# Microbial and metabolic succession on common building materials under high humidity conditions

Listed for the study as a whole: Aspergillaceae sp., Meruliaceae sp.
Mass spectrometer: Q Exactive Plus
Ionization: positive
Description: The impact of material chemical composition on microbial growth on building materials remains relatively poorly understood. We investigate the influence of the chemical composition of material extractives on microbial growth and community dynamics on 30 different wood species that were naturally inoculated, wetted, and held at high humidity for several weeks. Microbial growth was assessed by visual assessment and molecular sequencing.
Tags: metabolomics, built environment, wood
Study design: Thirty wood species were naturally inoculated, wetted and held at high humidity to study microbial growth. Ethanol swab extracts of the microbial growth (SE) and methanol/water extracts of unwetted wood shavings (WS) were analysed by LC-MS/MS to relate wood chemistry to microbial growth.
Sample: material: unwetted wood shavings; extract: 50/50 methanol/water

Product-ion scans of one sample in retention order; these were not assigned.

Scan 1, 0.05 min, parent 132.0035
Weak (≤ 5 %): m/z 127.979	114.966	87.044	98.961	83.997	91.054	95.012
Medium (5–30 %): m/z 88.004	117.960	78.999	89.002	75.026	90.948	79.997	73.065
Strong (> 30 %): m/z 72.937	113.964	115.964

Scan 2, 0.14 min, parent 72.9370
Strong (> 30 %): m/z 55.054	63.672	56.707	51.597	62.893	55.536	68.454	60.747

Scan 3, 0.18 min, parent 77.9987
Weak (≤ 5 %): m/z 62.019	69.867	70.407	58.290	50.082
Strong (> 30 %): m/z 63.998	61.011

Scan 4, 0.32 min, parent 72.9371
Strong (> 30 %): m/z 55.055	72.937	69.270	70.851	51.811	51.192

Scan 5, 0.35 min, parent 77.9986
Medium (5–30 %): m/z 56.965
Strong (> 30 %): m/z 63.998	61.011

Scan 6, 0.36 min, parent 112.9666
Medium (5–30 %): m/z 60.044	72.990	55.007
Strong (> 30 %): m/z 72.937

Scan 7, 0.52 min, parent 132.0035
Weak (≤ 5 %): m/z 127.979	114.966	89.002	79.996	75.026	86.953	73.937
Medium (5–30 %): m/z 115.964	90.948	88.004	117.959	78.999
Strong (> 30 %): m/z 72.937	113.963

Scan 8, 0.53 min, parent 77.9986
Weak (≤ 5 %): m/z 75.489	55.799	66.837	56.210
Medium (5–30 %): m/z 56.965
Strong (> 30 %): m/z 63.998	61.011

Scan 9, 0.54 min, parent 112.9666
Weak (≤ 5 %): m/z 79.996	71.940	79.054	70.942	89.002
Strong (> 30 %): m/z 72.937

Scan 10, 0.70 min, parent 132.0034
Weak (≤ 5 %): m/z 88.004	117.959	127.979	78.999	75.026	89.002	86.953	73.937	114.965	73.065
Medium (5–30 %): m/z 115.964	90.948
Strong (> 30 %): m/z 72.937	113.964

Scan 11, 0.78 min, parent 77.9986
Weak (≤ 5 %): m/z 62.018	71.613	50.992	52.801	73.686	64.385	60.617
Medium (5–30 %): m/z 61.011	56.965
Strong (> 30 %): m/z 63.998

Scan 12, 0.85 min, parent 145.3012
Weak (≤ 5 %): m/z 85.963	86.956
Medium (5–30 %): m/z 82.014	128.019	104.008	100.075	122.019	68.982	121.966	86.993	84.959	85.945	126.972	108.961	62.929	100.024
Strong (> 30 %): m/z 110.008	103.955

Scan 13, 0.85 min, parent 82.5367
Weak (≤ 5 %): m/z 67.022	59.999	60.995
Medium (5–30 %): m/z 58.998	78.037	53.019	69.032	72.028	63.023
Strong (> 30 %): m/z 71.029	62.024

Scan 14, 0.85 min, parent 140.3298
Weak (≤ 5 %): m/z 67.935	56.965	114.040	81.070	111.968	57.935
Medium (5–30 %): m/z 100.024	98.961	126.972	95.085	108.961	116.972
Strong (> 30 %): m/z 82.014

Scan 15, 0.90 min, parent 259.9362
Weak (≤ 5 %): m/z 84.996	84.009	236.959	171.947
Medium (5–30 %): m/z 199.941	217.952	129.022	147.033	219.897	216.951	198.939	194.973
Strong (> 30 %): m/z 173.048	219.054	191.059	200.937	218.948	84.960

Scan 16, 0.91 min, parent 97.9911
Weak (≤ 5 %): m/z 70.980	70.012
Medium (5–30 %): m/z 72.937	77.999	90.947	87.004
Strong (> 30 %): m/z 56.965

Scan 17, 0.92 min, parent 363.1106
Weak (≤ 5 %): m/z 218.170	75.026
Medium (5–30 %): m/z 198.939	84.960	216.950	186.923	232.928	230.889	188.918
Strong (> 30 %): m/z 214.917

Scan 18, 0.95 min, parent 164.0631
Weak (≤ 5 %): m/z 114.040	86.956	100.991	124.024	85.963	123.040	86.964	118.942	146.036	56.965	127.024	147.032
Medium (5–30 %): m/z 84.960	100.024	83.014	145.034	146.996
Strong (> 30 %): m/z 82.014

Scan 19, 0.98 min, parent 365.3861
Weak (≤ 5 %): m/z 216.998	158.928	290.983	236.012	291.071
Medium (5–30 %): m/z 232.928	235.008	188.918	198.939	186.922	216.951	84.960
Strong (> 30 %): m/z 214.917

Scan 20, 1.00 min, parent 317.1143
Weak (≤ 5 %): m/z 178.895	229.111	158.927	185.892
Medium (5–30 %): m/z 186.922	228.987	232.927	170.945	234.883	206.889	188.955	202.895	248.900
Strong (> 30 %): m/z 214.917	198.940	84.960	216.951	230.890

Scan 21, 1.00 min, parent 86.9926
Medium (5–30 %): m/z 70.013	61.007	70.980	79.018
Strong (> 30 %): m/z 56.965

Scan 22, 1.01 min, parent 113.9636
Weak (≤ 5 %): m/z 56.965	72.009	69.070	60.958	84.960	79.054	67.022	80.034	58.998
Medium (5–30 %): m/z 53.019	78.037	72.937	100.024	83.014	69.032
Strong (> 30 %): m/z 82.014	71.029	62.024

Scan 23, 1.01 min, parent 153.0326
Weak (≤ 5 %): m/z 89.060	111.968	68.982
Medium (5–30 %): m/z 70.980	130.016	83.014	71.952	129.020	88.990	110.008	69.983	82.014	102.022	73.065	116.985
Strong (> 30 %): m/z 112.006	84.011	111.009

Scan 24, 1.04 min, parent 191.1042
Weak (≤ 5 %): m/z 125.986	122.924	68.982	142.035	100.024	66.019
Medium (5–30 %): m/z 84.960	128.019	105.963	82.014	149.953	59.049
Strong (> 30 %): m/z 110.009

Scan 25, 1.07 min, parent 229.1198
Medium (5–30 %): m/z 96.961	84.959	109.102	52.071	68.978	114.908	70.033
Strong (> 30 %): m/z 163.940	113.963	141.958	145.930

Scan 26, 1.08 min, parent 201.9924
Weak (≤ 5 %): m/z 97.969	97.007	115.007	175.081	60.987	137.965	99.969	101.950	150.981	128.951	86.018
Medium (5–30 %): m/z 161.012	84.960	113.963	102.013	141.959
Strong (> 30 %): m/z 130.008	78.997

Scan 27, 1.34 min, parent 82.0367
Weak (≤ 5 %): m/z 50.015
Medium (5–30 %): m/z 54.042	51.023
Strong (> 30 %): m/z 53.039	82.037

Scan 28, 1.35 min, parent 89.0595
Weak (≤ 5 %): m/z 89.060
Medium (5–30 %): m/z 72.081	70.065
Strong (> 30 %): m/z 61.029	72.044

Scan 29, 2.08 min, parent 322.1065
Medium (5–30 %): m/z 234.054	130.979	303.141	206.024	289.128	115.039	158.003	205.015	296.802	145.929	110.946	54.978	54.070
Strong (> 30 %): m/z 189.021	207.031	187.005	176.013

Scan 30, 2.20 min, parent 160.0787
Weak (≤ 5 %): m/z 74.042	81.033	117.069	97.064	101.059	114.965	95.085
Medium (5–30 %): m/z 97.969	75.026	92.052	133.065	72.937	141.958	56.942	127.979	136.043
Strong (> 30 %): m/z 113.964	118.032

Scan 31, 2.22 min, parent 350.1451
Medium (5–30 %): m/z 272.104	153.018	139.039	315.109	291.115	209.136	147.861
Strong (> 30 %): m/z 290.113	333.117

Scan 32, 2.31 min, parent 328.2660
Weak (≤ 5 %): m/z 268.971	134.859	123.082	104.138
Medium (5–30 %): m/z 286.219	117.073	181.990	286.982	93.037
Strong (> 30 %): m/z 98.984	75.026

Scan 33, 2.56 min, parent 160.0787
Weak (≤ 5 %): m/z 136.042	95.085	81.033	114.965	101.950	74.042	101.060	117.070
Medium (5–30 %): m/z 97.969	118.032	75.026	72.937	133.065	92.053	141.958	56.942	127.979
Strong (> 30 %): m/z 113.964

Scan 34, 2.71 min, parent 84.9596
Medium (5–30 %): m/z 84.960
Strong (> 30 %): m/z 67.054	56.965	57.034

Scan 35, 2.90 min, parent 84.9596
Medium (5–30 %): m/z 57.034
Strong (> 30 %): m/z 56.965	67.054	67.017	84.960

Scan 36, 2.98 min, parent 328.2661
Weak (≤ 5 %): m/z 113.060	152.970	149.006	89.042
Medium (5–30 %): m/z 286.219	137.059	117.073	93.037	246.864
Strong (> 30 %): m/z 98.984	75.026

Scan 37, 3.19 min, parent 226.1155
Weak (≤ 5 %): m/z 113.963	139.987	115.964	165.054	152.079
Medium (5–30 %): m/z 119.049	117.980	114.956	138.063	181.086	91.054	98.961	149.060	136.051
Strong (> 30 %): m/z 137.059	99.969	143.959	151.075

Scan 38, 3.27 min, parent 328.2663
Weak (≤ 5 %): m/z 137.060	315.033	134.836	272.022	64.068
Medium (5–30 %): m/z 286.219	117.072	93.036	89.060	246.862
Strong (> 30 %): m/z 98.984	75.026

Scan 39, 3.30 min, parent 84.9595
Medium (5–30 %): m/z 80.071
Strong (> 30 %): m/z 56.965	67.054	84.960	57.034

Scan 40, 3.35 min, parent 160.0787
Weak (≤ 5 %): m/z 136.042	74.042	114.966	95.085	55.934
Medium (5–30 %): m/z 118.032	97.969	75.026	72.937	92.052	141.959	133.065	56.942	127.979
Strong (> 30 %): m/z 113.964

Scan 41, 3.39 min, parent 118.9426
Weak (≤ 5 %): m/z 77.005	92.052	92.058	76.025	58.065	72.081	74.953	98.961	59.049
Medium (5–30 %): m/z 75.026	77.023	115.964	102.013	72.937	56.942	56.965	88.004
Strong (> 30 %): m/z 91.054

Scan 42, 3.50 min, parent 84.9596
Medium (5–30 %): m/z 67.017	80.030
Strong (> 30 %): m/z 67.054	56.965	84.960

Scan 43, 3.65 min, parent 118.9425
Weak (≤ 5 %): m/z 88.004	76.025	56.942	77.005	72.937	58.065	118.943	78.998	113.963	84.920	72.081
Medium (5–30 %): m/z 75.026	77.023	115.964	102.013	56.965	70.012
Strong (> 30 %): m/z 91.054

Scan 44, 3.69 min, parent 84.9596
Strong (> 30 %): m/z 56.965	67.054	84.960	57.034	67.016	56.050

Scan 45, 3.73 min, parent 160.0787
Weak (≤ 5 %): m/z 128.012	136.042	114.964	74.042	128.951	90.948	117.070	137.017
Medium (5–30 %): m/z 97.969	118.032	72.937	75.026	141.958	92.052	133.064	56.942	127.979
Strong (> 30 %): m/z 113.963

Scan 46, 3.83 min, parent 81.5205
Medium (5–30 %): m/z 65.994	71.029
Strong (> 30 %): m/z 53.039	79.054

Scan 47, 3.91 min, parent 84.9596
Medium (5–30 %): m/z 67.017	57.034
Strong (> 30 %): m/z 56.965	67.054	84.960

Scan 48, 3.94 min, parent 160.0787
Weak (≤ 5 %): m/z 114.964	136.042	74.042	96.961	101.060	131.974
Medium (5–30 %): m/z 97.969	118.032	72.937	75.026	141.958	92.052	56.942	127.979	133.065
Strong (> 30 %): m/z 113.964

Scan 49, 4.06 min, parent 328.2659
Weak (≤ 5 %): m/z 304.230	75.066	57.052
Medium (5–30 %): m/z 286.221	93.036	137.060	117.073
Strong (> 30 %): m/z 98.984	75.026

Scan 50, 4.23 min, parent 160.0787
Weak (≤ 5 %): m/z 136.042	74.042	114.965	55.934	117.070	90.947	131.974	95.085
Medium (5–30 %): m/z 118.032	97.969	75.026	72.937	92.052	141.958	133.065	56.942	127.979
Strong (> 30 %): m/z 113.964

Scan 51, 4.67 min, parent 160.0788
Weak (≤ 5 %): m/z 136.042	74.042	55.935	114.966	101.059	128.951	117.069
Medium (5–30 %): m/z 97.969	118.032	72.937	141.959	75.026	133.065	92.053	56.942	127.979
Strong (> 30 %): m/z 113.964

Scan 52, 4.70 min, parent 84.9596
Medium (5–30 %): m/z 67.054
Strong (> 30 %): m/z 56.965	67.016

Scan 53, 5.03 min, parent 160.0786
Weak (≤ 5 %): m/z 136.042	95.085	74.042	117.071	114.965	105.070	96.961	55.935
Medium (5–30 %): m/z 97.969	118.032	75.026	92.052	72.937	141.958	133.065	56.942	127.979
Strong (> 30 %): m/z 113.963

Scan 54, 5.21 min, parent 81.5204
Medium (5–30 %): m/z 65.994	71.029
Strong (> 30 %): m/z 53.039	79.054

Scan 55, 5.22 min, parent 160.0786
Weak (≤ 5 %): m/z 136.042	74.042	129.020	114.966	117.069	101.059
Medium (5–30 %): m/z 97.969	118.032	75.026	72.937	92.052	141.958	133.065	56.942	137.060	127.979
Strong (> 30 %): m/z 113.964

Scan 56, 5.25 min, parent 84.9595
Medium (5–30 %): m/z 57.034
Strong (> 30 %): m/z 56.965	67.054	84.959	67.017

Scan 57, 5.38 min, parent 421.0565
Medium (5–30 %): m/z 253.086	149.044	360.238	334.944	149.023	336.400	194.933	85.987	130.165
Strong (> 30 %): m/z 137.060	75.026

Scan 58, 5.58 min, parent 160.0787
Weak (≤ 5 %): m/z 136.042	74.042	114.965	117.070
Medium (5–30 %): m/z 118.032	97.969	75.026	72.937	141.958	92.052	133.065	56.942	127.979
Strong (> 30 %): m/z 113.964

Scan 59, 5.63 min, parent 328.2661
Weak (≤ 5 %): m/z 236.879	234.088	214.009	93.036	119.042	137.059
Medium (5–30 %): m/z 286.220	117.073	304.230	246.864
Strong (> 30 %): m/z 98.984	75.026

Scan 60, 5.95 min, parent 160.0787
Weak (≤ 5 %): m/z 136.043	114.965	74.042
Medium (5–30 %): m/z 97.969	118.032	75.026	72.937	141.958	92.052	133.065	56.942	127.979
Strong (> 30 %): m/z 113.964
